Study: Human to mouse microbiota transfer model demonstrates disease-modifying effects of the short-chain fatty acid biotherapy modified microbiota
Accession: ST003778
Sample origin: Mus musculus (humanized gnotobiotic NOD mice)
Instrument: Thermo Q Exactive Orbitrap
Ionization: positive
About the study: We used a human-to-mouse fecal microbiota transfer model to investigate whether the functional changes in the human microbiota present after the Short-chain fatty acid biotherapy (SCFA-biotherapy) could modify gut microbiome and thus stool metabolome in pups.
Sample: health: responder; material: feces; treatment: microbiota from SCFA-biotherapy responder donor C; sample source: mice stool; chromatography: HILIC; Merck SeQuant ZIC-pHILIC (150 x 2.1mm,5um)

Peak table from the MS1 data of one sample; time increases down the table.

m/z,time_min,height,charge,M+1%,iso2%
382.1976,20.98,3.5e6,1,17,-
301.1879,20.98,2.1e6,-,-,-
216.1348,20.98,1.6e6,-,-,-
272.1610,20.98,1.1e6,-,-,-
156.1499,20.98,1.0e6,-,-,-
343.1867,21.00,3.7e6,-,-,-
362.2042,21.00,2.7e6,1,20,-
262.1555,21.00,2.5e6,-,-,-
327.2041,21.00,1.6e6,-,-,-
391.2163,21.00,1.1e6,-,-,-
224.1400,21.01,4.4e6,1,11,-
458.2237,21.01,1.8e6,1,23,-
138.1120,21.01,1.8e6,-,-,-
341.1711,21.01,1.4e6,-,-,-
189.1318,21.01,1.0e6,-,-,-
373.1970,21.03,1.2e6,-,-,-
130.0865,21.04,3.0e6,-,-,-
429.2463,21.04,2.8e6,-,-,-
288.1638,21.04,1.9e6,-,-,-
297.1448,21.04,1.6e6,-,-,-
353.1874,21.04,1.1e6,-,-,-
303.1686,21.04,1.0e6,-,-,-
130.6024,21.08,1.4e6,-,-,-
279.1545,21.11,1.5e6,-,-,-
309.1664,21.11,1.4e6,-,-,-
254.1501,21.11,1.1e6,-,-,-
325.1883,21.12,1.4e6,-,-,-
92.0707,21.14,2.1e6,-,-,-
166.1078,21.14,1.9e6,-,-,-
386.1918,21.14,1.6e6,-,-,-
141.1138,21.14,1.5e6,-,-,-
383.1939,21.14,1.4e6,-,-,-
106.0864,21.14,1.1e6,-,-,-
340.1874,21.15,4.0e6,-,-,-
265.1121,21.15,2.0e6,-,-,-
134.1178,21.15,1.8e6,-,-,-
244.1657,21.15,1.2e6,-,-,-
347.1946,21.19,2.5e6,1,25,-
324.1562,21.19,1.2e6,1,31,-
374.1927,21.20,3.1e6,1,23,-
266.1615,21.20,2.3e6,-,-,-
368.1815,21.20,2.2e6,-,-,-
366.1857,21.20,1.8e6,-,-,-
317.0976,21.20,1.8e6,-,-,-
312.1644,21.20,1.1e6,-,-,-
338.1711,21.20,1.1e6,-,-,-
284.1600,21.20,1.0e6,-,-,-
221.1502,21.22,1.2e6,-,-,-
136.0971,21.23,1.4e6,-,-,-
296.1606,21.26,1.2e6,-,-,-
404.2031,21.26,1.2e6,-,-,-
306.1652,21.28,1.7e6,-,-,-
275.1508,21.28,1.2e6,-,-,-
425.1921,21.30,2.1e6,1,33,-
398.1922,21.30,2.0e6,1,23,-
417.1859,21.30,1.5e6,-,-,-
161.1289,21.30,1.2e6,-,-,-
330.1671,21.30,1.1e6,-,-,-
163.1081,21.31,2.5e6,-,-,-
252.1346,21.33,1.9e6,1,18,-
256.1386,21.33,1.5e6,-,-,-
437.2251,21.33,1.3e6,-,-,-
188.1399,21.33,1.1e6,-,-,-
359.1816,21.34,2.0e6,-,-,-
442.1998,21.36,1.0e6,1,34,-
331.1496,21.38,1.4e6,-,-,-
495.2195,21.38,1.4e6,-,-,-
139.0182,21.39,3.7e6,-,-,-
437.1401,21.39,1.8e6,1,21,-
214.1552,21.39,1.3e6,-,-,-
465.2092,21.39,1.0e6,1,27,-
191.1395,21.39,1.0e6,-,-,-
274.1498,21.41,3.6e6,-,-,-
259.1407,21.41,1.8e6,-,-,-
327.2031,21.42,2.5e6,-,-,-
116.0708,21.44,3.7e6,1,12,-
195.1135,21.44,2.5e6,-,-,-
335.1721,21.44,1.7e6,1,20,-
229.1550,21.45,1.2e6,-,-,-
236.1763,21.47,3.1e6,-,-,-
454.2038,21.50,1.5e6,-,-,-
123.0406,21.52,3.7e6,-,-,-
405.1870,21.52,1.1e6,-,-,-
164.1286,21.53,4.0e6,1,9,-
197.1291,21.53,3.6e6,-,-,-
360.1648,21.53,3.6e6,1,22,-
389.1923,21.53,1.8e6,-,-,-
321.1666,21.53,1.1e6,-,-,-
311.1413,21.53,1.1e6,-,-,-
329.1520,21.55,2.0e6,-,-,-
194.1392,21.55,1.6e6,-,-,-
177.1236,21.55,1.2e6,-,-,-
132.1022,21.55,1.0e6,-,-,-
124.0759,21.55,9.6e5,-,-,-
97.9915,21.56,4.7e6,-,-,-
229.1663,21.56,1.8e6,-,-,-
406.1333,21.56,1.1e6,-,-,-
122.0812,21.58,1.6e6,-,-,-
407.1294,21.60,4.0e6,-,-,-
399.1882,21.60,3.7e6,1,20,-
238.1356,21.60,2.1e6,2,25,-
276.1561,21.60,1.5e6,-,-,-
375.1755,21.61,1.3e6,-,-,-
262.1765,21.61,1.1e6,-,-,-
303.1192,21.61,9.7e5,-,-,-
387.2494,21.61,9.7e5,-,-,-
393.1875,21.64,1.3e6,-,-,-
167.1183,21.66,3.7e6,-,-,-
343.1983,21.66,3.1e6,1,15,-
274.1396,21.66,1.5e6,-,-,-
254.1502,21.66,1.5e6,1,12,-
211.1447,21.66,1.5e6,-,-,-
279.1451,21.66,1.3e6,-,-,-
97.9915,21.68,5.0e6,-,-,-
252.1346,21.69,3.0e6,1,14,-
273.1565,21.69,1.2e6,-,-,-
126.0552,21.69,1.0e6,-,-,-
423.1982,21.71,1.2e6,1,26,-
144.1023,21.72,1.1e6,-,-,-
181.1340,21.74,5.0e6,1,11,-
152.0921,21.74,2.9e6,-,-,-
481.2036,21.76,2.7e6,1,27,-
354.1817,21.79,2.6e6,-,-,-
376.1720,21.80,3.5e6,1,19,-
117.1024,21.80,1.6e6,-,-,-
285.1449,21.83,2.9e6,-,-,-
234.1342,21.95,3.0e6,1,14,-
189.1352,21.95,2.7e6,-,-,-
345.1468,21.98,1.4e6,-,-,-
219.1344,21.99,2.7e6,-,-,-
135.0919,22.01,1.9e6,-,-,-
422.1281,22.04,1.4e6,-,-,-
423.1243,22.06,4.9e6,1,20,6
303.0817,22.06,1.0e6,-,-,-
439.1930,22.09,1.7e6,-,-,-
379.1713,22.09,1.1e6,1,20,-
215.1506,22.09,1.0e6,-,-,-
337.1720,22.14,4.9e6,1,15,-
275.1718,22.15,3.2e6,1,12,-
304.1504,22.15,1.0e6,-,-,-
191.0772,22.15,1.0e6,-,-,-
129.1025,22.17,2.9e6,1,12,-
226.0869,22.17,1.3e6,-,-,-
229.1296,22.17,1.2e6,-,-,-
358.2008,22.18,2.3e6,1,13,9
169.0952,22.22,4.0e6,1,7,-
155.1274,22.22,2.6e6,-,-,-
191.1031,22.22,2.3e6,1,7,-
147.1009,22.22,1.0e6,-,-,-
319.1645,22.29,1.5e6,-,-,-
378.1763,22.41,2.9e6,-,-,-
241.1188,22.42,1.2e6,-,-,-
204.1349,22.60,3.7e6,1,10,-
165.1027,22.86,1.3e6,-,-,-
235.1083,22.99,1.4e6,-,-,-
292.1508,23.07,2.0e6,1,13,-
90.0915,23.29,4.0e6,-,-,-
175.0943,23.33,1.5e6,-,-,-
175.1485,23.36,1.3e6,-,-,-
175.1446,23.37,2.7e6,-,-,-
175.0895,23.37,2.2e6,1,6,-
175.0987,23.39,1.8e6,-,-,-
175.1353,23.41,3.4e6,-,-,-
116.0708,23.44,1.5e6,-,-,-
386.2070,23.45,3.6e6,1,21,5
158.0926,23.45,1.6e6,1,9,-
197.1013,23.45,1.6e6,-,-,-
130.0978,23.45,1.5e6,-,-,-
146.1291,23.45,1.2e6,-,-,-
176.1161,23.47,4.1e6,-,-,-
219.1092,23.47,3.4e6,1,7,-
175.1068,23.48,2.8e6,-,-,-
349.2311,23.50,1.1e6,1,20,-
175.1402,23.52,1.4e6,-,-,-
175.1035,23.53,3.0e6,1,4,-
175.1446,23.55,2.5e6,-,-,-
214.6224,23.55,2.1e6,2,29,-
174.1244,23.55,1.2e6,-,-,-
97.9915,23.58,5.0e6,-,-,-
215.0935,23.80,1.0e6,-,-,-
232.1296,23.85,2.1e6,-,-,-
115.0868,23.93,1.6e6,-,-,-
124.0588,24.06,1.7e6,-,-,-
167.0820,24.13,9.8e5,1,13,-
218.1140,24.24,2.1e6,-,-,-
202.1193,24.50,1.5e6,-,-,-
161.0917,25.34,9.8e5,-,-,-
137.0713,25.76,3.7e6,1,8,-
97.9915,26.24,4.8e6,-,-,-
172.1086,26.45,1.6e6,1,8,-
97.9915,26.55,4.5e6,-,-,-
212.0872,26.70,1.1e6,-,-,-
162.9295,26.92,1.0e6,-,-,-
250.0515,27.00,1.0e6,-,-,-
234.0776,27.08,4.3e6,-,-,-
317.1726,27.10,3.2e6,1,19,2
183.0657,27.10,2.2e6,1,11,-
104.0707,27.10,1.2e6,-,-,-
165.0551,27.11,2.8e6,1,10,-
294.2067,27.11,1.5e6,1,24,-
221.1177,27.11,1.4e6,1,13,-
277.1802,27.11,1.4e6,1,23,-
203.1073,27.11,1.0e6,1,17,-
161.0969,27.13,2.1e6,1,14,-
196.9550,27.13,1.8e6,-,-,-
312.2172,27.13,1.3e6,1,24,-
296.2225,27.13,1.2e6,1,21,-
102.0915,27.16,1.8e6,1,7,-
274.9322,27.16,1.1e6,-,-,-
171.1132,27.19,2.7e6,1,9,-
214.0913,27.24,4.1e6,-,-,-
194.1182,27.24,2.2e6,-,-,-
349.2651,27.28,1.3e6,-,-,-
194.0850,27.33,9.8e5,-,-,-
462.3513,27.38,1.1e6,-,-,-
149.0236,27.39,4.4e6,1,9,-
278.2132,27.39,3.4e6,-,-,-
279.1592,27.39,3.4e6,-,-,-
199.1699,27.41,1.0e6,-,-,-
254.1753,27.41,9.6e5,-,-,-
360.1813,27.42,2.2e6,-,-,-
331.7556,27.42,1.3e6,-,-,-
304.2486,27.42,1.1e6,-,-,-
343.2955,27.42,1.1e6,-,-,-
497.3382,27.44,3.9e6,1,36,-
223.0970,27.44,3.4e6,1,13,-
343.1541,27.44,2.1e6,1,28,-
253.1916,27.44,1.3e6,-,-,-
238.1442,27.44,1.2e6,-,-,-
338.3416,27.44,1.1e6,-,-,-
275.1757,27.44,1.1e6,-,-,-
144.1386,27.45,3.7e6,-,-,-
177.0551,27.45,3.0e6,1,17,-
393.3123,27.45,1.4e6,-,-,-
228.1960,27.47,4.2e6,1,15,-
234.1854,27.47,1.6e6,-,-,-
155.1182,27.47,1.2e6,-,-,-
256.1547,27.47,1.2e6,-,-,-
100.0758,27.47,1.1e6,-,-,-
158.1543,27.48,4.7e6,1,12,-
400.2445,27.48,3.9e6,1,23,-
172.1336,27.48,2.5e6,-,-,-
220.1336,27.48,1.8e6,-,-,-
209.1651,27.48,1.7e6,-,-,-
340.2038,27.48,1.5e6,-,-,-
228.2324,27.48,1.4e6,-,-,-
340.1795,27.48,1.2e6,-,-,-
197.1291,27.48,1.1e6,-,-,-
243.2069,27.48,1.1e6,-,-,-
212.1649,27.48,1.0e6,-,-,-
201.2047,27.48,9.9e5,-,-,-
222.1492,27.50,3.4e6,1,17,-
383.2176,27.50,2.7e6,-,-,-
340.2261,27.50,2.4e6,-,-,-
172.1700,27.50,2.4e6,-,-,-
238.1807,27.50,1.7e6,-,-,-
192.1388,27.50,1.5e6,-,-,-
272.2588,27.50,1.0e6,-,-,-
207.1595,27.51,1.2e6,-,-,-
342.2658,27.51,1.0e6,-,-,-
100.1124,27.51,1.0e6,-,-,-
331.2544,27.54,2.7e6,-,-,-
123.0555,27.56,1.4e6,-,-,-
316.1890,27.56,1.3e6,1,27,-
453.3972,27.56,1.1e6,-,-,-
340.3292,27.57,2.2e6,2,42,-
248.1648,27.57,9.9e5,-,-,-
351.2506,27.59,4.3e6,-,-,-
701.4943,27.59,3.0e6,1,39,-
475.3257,27.59,2.4e6,-,-,-
114.0915,27.59,1.8e6,-,-,-
215.1758,27.61,1.0e6,-,-,-
351.7518,27.64,2.1e6,-,-,-
405.1990,27.64,1.3e6,-,-,-
85.0640,27.64,1.2e6,-,-,-
227.6775,27.65,2.8e6,-,-,-
453.2782,27.65,1.6e6,-,-,-
225.1965,27.67,3.0e6,1,17,-
217.1077,27.67,1.7e6,-,-,-
234.1339,27.67,1.2e6,-,-,-
340.3262,27.68,1.5e6,-,-,-
340.2942,27.70,1.4e6,-,-,-
236.0743,27.70,1.2e6,-,-,-
340.3030,27.71,2.6e6,2,41,-
180.1023,27.71,1.4e6,-,-,-
150.1129,27.71,1.1e6,-,-,-
340.3394,27.79,1.0e6,-,-,-
100.0758,27.79,9.6e5,-,-,-
198.0048,27.82,1.2e6,-,-,-
340.1910,27.88,1.7e6,2,40,-
277.2299,27.90,2.2e6,-,-,-
340.7179,27.94,1.1e6,-,-,-
85.0640,28.01,1.1e6,-,-,-
340.8047,28.01,9.6e5,-,-,-
340.1814,28.02,1.6e6,-,-,-
340.3159,28.02,1.1e6,-,-,-
343.3063,28.02,1.0e6,-,-,-
340.1922,28.07,1.7e6,2,39,-
112.0871,28.30,1.9e6,-,-,-
340.2942,28.41,9.8e5,-,-,-
340.1907,28.42,1.1e6,-,-,-
119.0818,28.69,1.0e6,-,-,-
151.0328,29.30,1.7e6,-,-,-
